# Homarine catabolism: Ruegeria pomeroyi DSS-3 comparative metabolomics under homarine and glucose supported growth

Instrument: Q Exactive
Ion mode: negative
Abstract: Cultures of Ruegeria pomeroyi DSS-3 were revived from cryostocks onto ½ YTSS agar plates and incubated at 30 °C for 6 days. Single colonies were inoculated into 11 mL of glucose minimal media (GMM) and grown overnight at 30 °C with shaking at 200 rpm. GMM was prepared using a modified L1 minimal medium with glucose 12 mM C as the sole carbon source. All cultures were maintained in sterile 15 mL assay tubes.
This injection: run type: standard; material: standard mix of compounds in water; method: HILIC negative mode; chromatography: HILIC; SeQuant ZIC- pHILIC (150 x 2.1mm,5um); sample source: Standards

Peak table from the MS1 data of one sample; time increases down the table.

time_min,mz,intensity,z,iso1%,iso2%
17.03,228.0695,3.4e4,-,-,-
17.05,105.9347,4.0e4,-,-,-
17.06,199.1698,4.3e4,-,-,-
17.08,204.9126,4.8e4,-,-,-
17.08,195.9053,3.6e4,-,-,-
17.08,123.9661,3.2e4,-,-,-
17.09,88.9868,3.9e4,-,-,-
17.11,116.9584,4.5e4,-,-,-
17.12,110.0236,3.2e4,-,-,-
17.14,122.0348,1.9e5,-,-,-
17.14,134.0713,6.0e4,-,-,-
17.14,61.0032,5.9e4,-,-,-
17.14,150.0299,4.5e4,-,-,-
17.14,119.0603,3.5e4,-,-,-
17.14,158.0462,3.5e4,-,-,-
17.14,120.0192,3.1e4,-,-,-
17.16,66.0084,1.5e5,-,-,-
17.16,72.0079,6.6e4,-,-,-
17.16,178.0614,3.6e4,-,-,-
17.16,146.0543,3.3e4,-,-,-
17.16,184.0622,3.1e4,-,-,-
17.17,165.0772,4.8e4,-,-,-
17.17,100.0028,3.4e4,-,-,-
17.19,135.0301,5.5e4,-,-,-
17.19,216.0886,5.4e4,-,-,-
17.19,210.0781,4.4e4,-,-,-
17.19,174.0666,4.3e4,-,-,-
17.20,172.0621,6.0e4,-,-,-
17.20,61.0095,4.4e4,-,-,-
17.20,185.0823,3.6e4,-,-,-
17.20,203.0933,3.1e4,-,-,-
17.22,61.1154,1.3e5,-,-,-
17.22,298.9136,4.5e4,-,-,-
17.22,116.0342,4.1e4,-,-,-
17.22,126.0297,3.5e4,-,-,-
17.24,175.0618,1.2e5,-,-,-
17.24,177.0773,1.1e5,-,-,-
17.24,201.0775,5.1e4,-,-,-
17.24,76.9868,4.6e4,-,-,-
17.24,61.0266,4.1e4,-,-,-
17.25,67.0289,6.8e4,-,-,-
17.25,84.0190,5.4e4,-,-,-
17.25,135.0553,5.0e4,-,-,-
17.25,191.0932,3.4e4,-,-,-
17.27,96.9588,4.0e5,-,-,-
17.27,61.0036,5.3e4,-,-,-
17.28,61.0359,9.5e4,-,-,-
17.28,115.0030,3.6e4,-,-,-
17.30,61.0164,2.0e5,-,-,-
17.30,283.6298,3.2e4,-,-,-
17.32,214.0802,1.4e5,-,-,-
17.32,61.0260,4.4e4,-,-,-
17.33,131.0815,1.1e5,-,-,-
17.33,165.0185,3.2e4,-,-,-
17.35,116.9274,2.6e5,-,-,-
17.35,161.0923,1.8e5,-,-,-
17.35,61.0267,4.3e4,-,-,-
17.35,228.9315,4.2e4,-,-,-
17.35,239.1399,3.6e4,-,-,-
17.35,61.0090,3.3e4,-,-,-
17.39,116.9583,4.0e4,-,-,-
17.41,235.1213,3.4e4,-,-,-
17.43,228.0694,4.4e4,-,-,-
17.43,139.9745,3.2e4,-,-,-
17.43,135.0302,3.1e4,-,-,-
17.46,89.0132,5.9e4,-,-,-
17.46,138.0298,5.3e4,-,-,-
17.46,210.0781,4.5e4,-,-,-
17.46,150.0299,4.4e4,-,-,-
17.46,61.0269,3.9e4,-,-,-
17.46,191.0933,3.2e4,-,-,-
17.47,102.0265,7.3e4,-,-,-
17.47,129.0546,4.0e4,-,-,-
17.47,108.0384,3.7e4,-,-,-
17.47,105.9346,3.7e4,-,-,-
17.49,101.0595,1.3e5,-,-,-
17.49,99.0075,5.2e4,-,-,-
17.49,174.0665,4.7e4,-,-,-
17.49,118.0215,4.1e4,-,-,-
17.49,110.0236,4.0e4,-,-,-
17.51,81.0445,4.2e5,-,-,-
17.52,284.2677,5.3e4,-,-,-
17.52,134.9595,4.1e4,-,-,-
17.52,183.0669,3.5e4,-,-,-
17.54,107.0431,1.3e5,-,-,-
17.54,151.0504,3.7e4,-,-,-
17.54,104.0241,3.5e4,-,-,-
17.55,61.0163,1.8e5,-,-,-
17.55,146.0350,5.3e4,-,-,-
17.57,61.0171,2.3e5,-,-,-
17.59,226.8486,3.9e4,-,-,-
17.60,81.0445,4.1e5,-,-,-
17.60,116.0341,3.4e4,-,-,-
17.60,280.9048,3.3e4,-,-,-
17.62,61.0014,1.3e5,-,-,-
17.62,76.9867,3.7e4,-,-,-
17.62,94.0034,3.5e4,-,-,-
17.63,262.9074,4.1e4,-,-,-
17.63,71.0126,3.2e4,-,-,-
17.65,226.8452,3.8e4,-,-,-
17.66,93.0333,1.6e5,-,-,-
17.66,191.0568,3.3e4,-,-,-
17.68,154.0612,1.2e5,-,-,-
17.68,119.0603,4.8e4,-,-,-
17.68,172.9760,4.4e4,-,-,-
17.68,164.0821,4.2e4,-,-,-
17.68,201.0775,3.8e4,-,-,-
17.68,193.0723,3.3e4,-,-,-
17.70,67.0289,5.1e4,-,-,-
17.70,156.9956,4.9e4,-,-,-
17.70,225.0889,3.2e4,-,-,-
17.71,118.0215,3.4e4,-,-,-
17.73,96.9588,4.0e5,-,-,-
17.73,199.1698,4.5e4,-,-,-
17.74,98.0347,3.9e4,-,-,-
17.78,210.0780,3.1e4,-,-,-
17.79,144.9745,4.6e4,-,-,-
17.79,150.0299,3.9e4,-,-,-
17.79,226.8484,3.8e4,-,-,-
17.81,100.9843,1.4e5,-,-,-
17.81,61.0268,4.3e4,-,-,-
17.82,161.0823,5.0e4,-,-,-
17.84,227.0573,3.2e4,-,-,-
17.87,76.9901,9.0e4,-,-,-
17.89,107.0371,4.0e4,-,-,-
17.89,191.0932,3.9e4,-,-,-
17.95,214.0814,1.2e5,-,-,-
17.95,112.0140,3.5e4,-,-,-
17.97,84.9894,4.9e4,-,-,-
17.97,276.9316,4.6e4,-,-,-
17.98,179.0567,3.9e4,-,-,-
17.98,84.0271,3.6e4,-,-,-
18.00,107.0432,1.4e5,-,-,-
18.00,202.0728,6.5e4,-,-,-
18.00,135.0301,4.7e4,-,-,-
18.00,94.0034,4.0e4,-,-,-
18.00,88.9868,3.1e4,-,-,-
18.02,61.0166,2.6e5,-,-,-
18.02,122.0348,2.0e5,-,-,-
18.02,68.9945,4.4e4,-,-,-
18.02,174.0776,3.6e4,-,-,-
18.02,151.0615,3.5e4,-,-,-
18.02,123.9238,3.5e4,-,-,-
18.02,78.9578,3.1e4,-,-,-
18.03,92.0241,2.9e5,-,-,-
18.03,61.0168,2.6e5,-,-,-
18.03,69.0081,8.3e4,-,-,-
18.03,76.9868,5.7e4,-,-,-
18.03,105.9347,3.2e4,-,-,-
18.05,126.0296,3.5e4,-,-,-
18.05,183.0669,3.2e4,-,-,-
18.06,101.0344,4.3e4,-,-,-
18.06,174.0665,3.1e4,-,-,-
18.08,165.0773,4.7e4,-,-,-
18.08,123.9010,3.1e4,-,-,-
18.10,96.9684,1.2e5,-,-,-
18.11,100.9844,1.6e5,-,-,-
18.11,61.0020,1.3e5,-,-,-
18.11,165.0185,4.1e4,-,-,-
18.13,122.0348,1.7e5,-,-,-
18.13,67.0289,6.4e4,-,-,-
18.14,117.0909,5.7e4,-,-,-
18.14,112.0391,4.2e4,-,-,-
18.16,228.0697,4.1e4,-,-,-
18.16,85.0394,3.8e4,-,-,-
18.16,203.0933,3.2e4,-,-,-
18.18,74.9925,4.1e5,-,-,-
18.18,214.0802,1.2e5,-,-,-
18.18,164.0820,4.5e4,-,-,-
18.18,61.0269,4.4e4,-,-,-
18.18,160.0619,4.2e4,-,-,-
18.19,131.0353,2.5e5,-,-,-
18.19,134.0349,2.5e5,-,-,-
18.19,122.0348,2.0e5,-,-,-
18.19,118.0399,2.0e5,-,-,-
18.19,144.0557,1.1e5,-,-,-
18.19,89.0133,6.7e4,-,-,-
18.19,110.0428,6.3e4,-,-,-
18.19,201.0775,5.2e4,-,-,-
18.19,176.0823,3.1e4,-,-,-
18.22,112.9844,2.8e5,-,-,-
18.22,61.0166,1.4e5,-,-,-
18.22,82.9597,5.1e4,-,-,-
18.22,116.9583,4.0e4,-,-,-
18.22,152.0343,3.3e4,-,-,-
18.24,96.9588,3.7e5,-,-,-
18.24,61.0018,1.4e5,-,-,-
18.24,191.0568,3.7e4,-,-,-
18.26,105.9347,3.2e4,-,-,-
18.27,100.0028,5.2e4,-,-,-
18.27,184.0621,3.1e4,-,-,-
18.29,61.0089,5.3e4,-,-,-
18.29,61.0368,4.2e4,-,-,-
18.30,76.9868,4.3e4,-,-,-
18.30,73.0157,4.3e4,-,-,-
18.30,172.9695,3.8e4,-,-,-
18.32,72.0078,4.7e4,-,-,-
18.32,112.0140,4.4e4,-,-,-
18.32,110.0235,4.0e4,-,-,-
18.32,151.0615,3.8e4,-,-,-
18.33,210.0590,8.5e4,-,-,-
18.33,226.8440,4.3e4,-,-,-
18.33,77.9683,3.4e4,-,-,-
18.33,161.0824,3.1e4,-,-,-
18.35,61.0166,2.1e5,-,-,-
18.35,100.9449,5.0e4,-,-,-
18.37,66.0085,1.5e5,-,-,-
18.37,166.0613,9.8e4,-,-,-
18.37,84.0191,6.7e4,-,-,-
18.37,61.0259,4.6e4,-,-,-
18.37,188.9387,3.4e4,-,-,-
18.38,214.0801,1.4e5,-,-,-
18.38,298.9136,5.1e4,-,-,-
18.38,108.0384,5.0e4,-,-,-
18.40,71.0126,4.2e4,-,-,-
18.40,228.0887,3.6e4,-,-,-
18.43,61.0084,5.0e4,-,-,-
18.43,172.9760,4.0e4,-,-,-
18.45,68.9945,5.4e4,-,-,-
18.45,191.0932,3.8e4,-,-,-
18.46,104.0241,6.7e4,-,-,-
18.46,112.0392,4.1e4,-,-,-
18.46,110.0235,4.0e4,-,-,-
18.46,99.0552,3.4e4,-,-,-
18.49,183.0668,4.1e4,-,-,-
18.49,82.9597,3.9e4,-,-,-
18.51,101.0343,4.2e4,-,-,-
18.52,122.0348,2.2e5,-,-,-
18.52,90.0085,1.2e5,-,-,-
18.52,61.0359,8.5e4,-,-,-
18.52,135.0553,8.1e4,-,-,-
18.52,133.0589,5.6e4,-,-,-
18.52,138.0298,5.4e4,-,-,-
18.52,158.0463,4.8e4,-,-,-
18.52,201.0774,4.4e4,-,-,-
18.52,179.0567,4.3e4,-,-,-
18.52,174.0777,4.1e4,-,-,-
18.52,200.0936,3.5e4,-,-,-
18.54,160.0507,7.5e4,-,-,-
18.54,135.0301,6.3e4,-,-,-
18.55,67.0289,7.3e4,-,-,-
18.55,94.0034,6.0e4,-,-,-
18.55,107.0371,5.0e4,-,-,-
18.55,174.0665,4.4e4,-,-,-
18.55,188.0572,4.1e4,-,-,-
18.55,184.0621,3.8e4,-,-,-
18.55,161.0825,3.8e4,-,-,-
18.57,235.1211,4.4e4,-,-,-
18.58,77.9683,3.8e4,-,-,-
18.60,276.9316,4.1e4,-,-,-
18.60,151.0504,4.0e4,-,-,-
18.60,123.9288,3.2e4,-,-,-
18.62,134.0460,4.0e4,-,-,-
18.63,129.0546,5.2e4,-,-,-
18.63,146.0542,3.1e4,-,-,-
18.65,61.0166,3.0e5,-,-,-
18.66,61.0167,3.5e5,-,-,-
18.66,135.0665,3.7e4,-,-,-
18.68,76.9868,5.1e4,-,-,-
18.68,141.0658,3.1e4,-,-,-
18.70,115.0056,3.4e4,-,-,-
18.71,336.8987,3.9e4,-,-,-
18.73,228.0887,3.1e4,-,-,-
18.74,105.9347,4.3e4,-,-,-
18.74,201.0776,3.7e4,-,-,-
18.76,144.9744,5.3e4,-,-,-
18.79,280.9046,3.6e4,-,-,-
18.81,61.0367,5.0e4,-,-,-
18.84,61.0269,4.7e4,-,-,-
18.84,100.9449,3.3e4,-,-,-
18.87,84.9894,3.5e4,-,-,-
18.87,110.0235,3.4e4,-,-,-
18.93,81.0445,4.2e5,-,-,-
18.93,191.0932,4.3e4,-,-,-
18.93,228.0886,3.6e4,-,-,-
18.95,61.0260,5.5e4,-,-,-
18.95,158.0156,3.1e4,-,-,-
18.98,61.0165,2.6e5,-,-,-
18.98,185.0823,4.8e4,-,-,-
18.98,228.0696,3.7e4,-,-,-
18.98,162.0776,3.5e4,-,-,-
18.98,147.0302,3.5e4,-,-,-
18.98,180.0772,3.3e4,-,-,-
19.00,120.9711,4.4e4,-,-,-
19.01,134.0461,4.1e4,-,-,-
19.03,107.0432,1.7e5,-,-,-
19.03,178.0613,4.6e4,-,-,-
19.03,235.1211,3.7e4,-,-,-
19.03,116.9584,3.4e4,-,-,-
19.03,82.0478,3.3e4,-,-,-
19.03,100.9449,3.1e4,-,-,-
19.04,61.0269,4.0e4,-,-,-
19.04,152.0343,3.9e4,-,-,-
19.06,84.9894,4.3e4,-,-,-
19.06,88.9868,3.6e4,-,-,-
19.06,276.9315,3.3e4,-,-,-
19.06,320.8957,3.3e4,-,-,-
19.08,61.0029,9.5e4,-,-,-
19.08,90.0085,9.0e4,-,-,-
19.08,201.0774,4.8e4,-,-,-
19.08,248.9731,4.3e4,-,-,-
19.08,135.0665,3.7e4,-,-,-
19.08,115.0025,3.6e4,-,-,-
19.09,136.0505,3.0e5,-,-,-
19.09,61.0164,2.9e5,-,-,-
19.09,122.0348,2.8e5,-,-,-
19.09,108.0191,1.4e5,-,-,-
19.09,203.0933,3.5e4,-,-,-
19.11,96.9588,3.0e5,-,-,-
19.11,210.0781,3.7e4,-,-,-
19.11,183.0669,3.2e4,-,-,-
19.13,161.0824,3.6e4,-,-,-
19.14,191.0568,4.7e4,-,-,-
19.14,84.0271,4.2e4,-,-,-
19.14,200.0936,4.2e4,-,-,-
19.14,164.0820,3.9e4,-,-,-
19.14,119.0602,3.6e4,-,-,-
19.16,96.9762,1.6e5,-,-,-
19.16,76.9868,5.2e4,-,-,-
19.16,134.9596,4.5e4,-,-,-
19.16,336.8985,3.6e4,-,-,-
19.16,105.9347,3.1e4,-,-,-
19.17,104.0242,4.6e4,-,-,-
19.17,151.0503,4.2e4,-,-,-
19.19,61.0087,7.0e4,-,-,-
19.19,61.0041,4.6e4,-,-,-
19.19,135.0188,3.4e4,-,-,-
19.20,205.0725,3.1e4,-,-,-
19.24,107.0356,4.1e5,-,-,-
19.24,156.9956,3.6e4,-,-,-
19.24,276.9316,3.2e4,-,-,-
19.27,112.0140,3.6e4,-,-,-
19.28,214.0810,1.1e5,-,-,-
19.28,172.9761,4.1e4,-,-,-
19.30,198.9538,9.4e4,-,-,-
19.30,123.9752,3.2e4,-,-,-
19.32,246.9297,4.8e4,-,-,-
19.33,61.0165,3.1e5,-,-,-
19.33,211.9116,4.9e4,-,-,-
19.33,226.8392,4.3e4,-,-,-
19.33,99.0551,4.2e4,-,-,-
19.35,84.9894,4.6e4,-,-,-
19.35,94.0034,4.1e4,-,-,-
19.40,61.0085,5.5e4,-,-,-
19.41,61.0027,7.2e4,-,-,-
19.43,174.9539,3.7e4,-,-,-
19.43,225.0890,3.3e4,-,-,-
19.44,61.0180,1.8e5,-,-,-
19.44,61.0141,8.6e4,-,-,-
19.44,228.0695,4.0e4,-,-,-
19.46,61.0169,3.2e5,-,-,-
19.46,120.9711,4.0e4,-,-,-
19.49,61.0046,4.2e4,-,-,-
19.51,232.9242,3.5e4,-,-,-
19.52,158.0463,4.4e4,-,-,-
19.52,99.0551,3.9e4,-,-,-
19.52,135.0189,3.4e4,-,-,-
19.54,100.9449,3.5e4,-,-,-
19.56,66.0085,2.3e5,-,-,-
19.56,97.0394,1.4e5,-,-,-
19.56,94.0034,6.1e4,-,-,-
19.56,164.0820,5.0e4,-,-,-
19.56,193.0723,4.8e4,-,-,-
19.56,162.0776,4.2e4,-,-,-
19.56,159.0303,4.1e4,-,-,-
19.56,151.0503,3.4e4,-,-,-
19.56,149.0540,3.3e4,-,-,-
19.57,150.0663,2.4e5,-,-,-
19.57,118.0398,2.1e5,-,-,-
19.57,114.0184,1.2e5,-,-,-
19.57,61.0085,5.8e4,-,-,-
19.57,142.0400,3.9e4,-,-,-
19.59,104.0242,4.4e4,-,-,-
19.59,185.0824,4.2e4,-,-,-
19.59,61.0255,3.7e4,-,-,-
19.59,115.0057,3.5e4,-,-,-
19.59,118.0078,3.4e4,-,-,-
19.60,141.0295,4.2e4,-,-,-
19.62,76.0027,4.5e4,-,-,-
19.64,122.0348,3.0e5,-,-,-
19.64,216.0886,8.9e4,-,-,-
19.64,61.0096,8.3e4,-,-,-
19.64,108.0384,7.5e4,-,-,-
19.64,110.0235,6.8e4,-,-,-
19.64,210.0781,4.7e4,-,-,-
19.64,188.0570,4.5e4,-,-,-
19.64,115.0138,4.4e4,-,-,-
19.64,196.0623,4.1e4,-,-,-
19.64,61.0266,4.0e4,-,-,-
19.64,230.1044,3.4e4,-,-,-
19.64,185.0461,3.3e4,-,-,-
19.65,200.0572,3.9e4,-,-,-
19.65,160.0620,3.5e4,-,-,-
19.68,191.0932,4.4e4,-,-,-
19.68,276.9316,3.4e4,-,-,-
19.70,145.0972,9.5e4,-,-,-
19.70,237.1242,5.0e4,-,-,-
19.70,144.9745,4.1e4,-,-,-
19.70,134.0461,3.3e4,-,-,-
19.72,166.9565,4.4e4,-,-,-
